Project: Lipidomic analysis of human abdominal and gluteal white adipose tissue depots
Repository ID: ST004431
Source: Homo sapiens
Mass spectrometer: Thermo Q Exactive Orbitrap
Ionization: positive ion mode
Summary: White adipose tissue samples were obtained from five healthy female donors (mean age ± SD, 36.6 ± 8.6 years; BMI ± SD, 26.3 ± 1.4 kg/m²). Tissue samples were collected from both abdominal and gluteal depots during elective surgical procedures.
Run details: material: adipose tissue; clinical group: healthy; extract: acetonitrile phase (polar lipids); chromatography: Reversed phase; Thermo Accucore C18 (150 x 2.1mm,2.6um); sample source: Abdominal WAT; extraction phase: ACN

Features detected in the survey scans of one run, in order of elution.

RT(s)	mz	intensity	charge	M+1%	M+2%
1176	421.8897	5.0e4	-	-	-
1178	924.7883	1.1e5	-	-	-
1178	414.1840	5.6e4	-	-	-
1178	359.2055	5.6e4	-	-	-
1178	505.3910	4.7e4	-	-	-
1181	683.6020	1.3e5	1	51	-
1181	561.1110	7.2e4	-	-	-
1181	659.4830	5.7e4	-	-	-
1184	867.6855	3.7e5	1	58	25
1184	919.7167	2.7e5	1	62	-
1184	815.6545	2.3e5	1	52	-
1184	728.6602	1.2e5	1	51	-
1184	721.5555	1.1e5	-	-	-
1184	926.8209	8.9e4	-	-	-
1184	336.2389	5.0e4	-	-	-
1186	269.1754	5.1e4	-	-	-
1186	648.4639	5.0e4	-	-	-
1189	570.4379	5.9e4	-	-	-
1189	476.3310	5.7e4	-	-	-
1189	502.4114	4.9e4	-	-	-
1189	687.2030	4.8e4	-	-	-
1192	893.7008	3.5e5	1	60	-
1192	841.6693	2.3e5	1	55	-
1192	516.3917	6.0e4	-	-	-
1192	356.3895	5.0e4	-	-	-
1192	294.2411	4.9e4	-	-	-
1192	752.7921	4.8e4	-	-	-
1197	615.4570	6.2e4	-	-	-
1197	531.4095	5.8e4	-	-	-
1197	432.9193	5.8e4	-	-	-
1200	522.3860	5.7e4	-	-	-
1200	637.4695	4.7e4	-	-	-
1202	429.8443	5.4e4	-	-	-
1202	333.3352	5.0e4	-	-	-
1205	922.7886	1.9e5	-	-	-
1205	927.7433	1.4e5	1	60	-
1205	251.1639	4.8e4	-	-	-
1208	425.1355	1.5e5	-	-	-
1210	839.7119	2.8e5	-	-	-
1210	886.7891	9.6e4	-	-	-
1210	891.7428	9.1e4	-	-	-
1210	261.0929	6.0e4	-	-	-
1213	880.7635	5.0e4	-	-	-
1213	436.8580	5.0e4	-	-	-
1213	408.2307	4.8e4	-	-	-
1213	481.2853	4.8e4	-	-	-
1213	402.3586	4.3e4	-	-	-
1216	427.2463	5.9e4	-	-	-
1216	283.2268	5.5e4	-	-	-
1218	737.5562	4.8e5	1	46	-
1218	808.7402	4.5e5	1	52	-
1218	860.7720	2.5e5	1	53	-
1218	814.6994	2.2e5	-	-	-
1218	732.6008	2.1e5	1	53	-
1218	865.7268	2.0e5	1	53	-
1218	514.8769	9.6e4	-	-	-
1218	829.6698	6.0e4	-	-	-
1218	415.1066	5.3e4	-	-	-
1218	421.8896	4.3e4	-	-	-
1218	565.8201	4.3e4	-	-	-
1221	311.1271	4.9e4	-	-	-
1221	891.7847	4.6e4	-	-	-
1224	924.8036	1.7e5	1	67	-
1224	470.3337	5.8e4	-	-	-
1224	426.2190	5.0e4	-	-	-
1224	746.5647	4.8e4	-	-	-
1224	255.1960	4.3e4	-	-	-
1226	834.7563	3.2e5	1	58	-
1226	840.7158	1.5e5	1	32	-
1226	929.7588	1.5e5	1	64	-
1226	337.2167	5.1e4	-	-	-
1226	372.0667	4.5e4	-	-	-
1226	862.7480	4.5e4	-	-	-
1226	298.2463	4.3e4	-	-	-
1229	782.7247	3.3e5	1	61	-
1229	787.6797	2.7e5	1	60	-
1229	833.2426	4.4e4	-	-	-
1232	813.6958	3.5e5	-	-	-
1232	593.4432	5.5e4	-	-	-
1232	532.8829	4.7e4	-	-	-
1232	426.8429	4.6e4	-	-	-
1232	264.9290	4.4e4	-	-	-
1234	687.2032	5.8e4	-	-	-
1234	300.2174	4.5e4	-	-	-
1237	306.2433	6.6e4	-	-	-
1237	406.9536	5.8e4	-	-	-
1237	845.8015	5.4e4	-	-	-
1237	335.2215	4.6e4	-	-	-
1240	928.8342	1.9e5	1	75	-
1240	701.2565	5.3e4	-	-	-
1240	263.1647	4.9e4	-	-	-
1243	312.2535	6.0e4	-	-	-
1243	457.2760	5.4e4	-	-	-
1245	502.4111	4.7e4	-	-	-
1245	289.1781	4.4e4	-	-	-
1248	903.8180	3.6e5	1	27	-
1248	926.8166	1.3e5	1	61	-
1248	601.5242	7.5e4	-	-	-
1248	879.8149	6.0e4	-	-	-
1248	714.4707	5.9e4	-	-	-
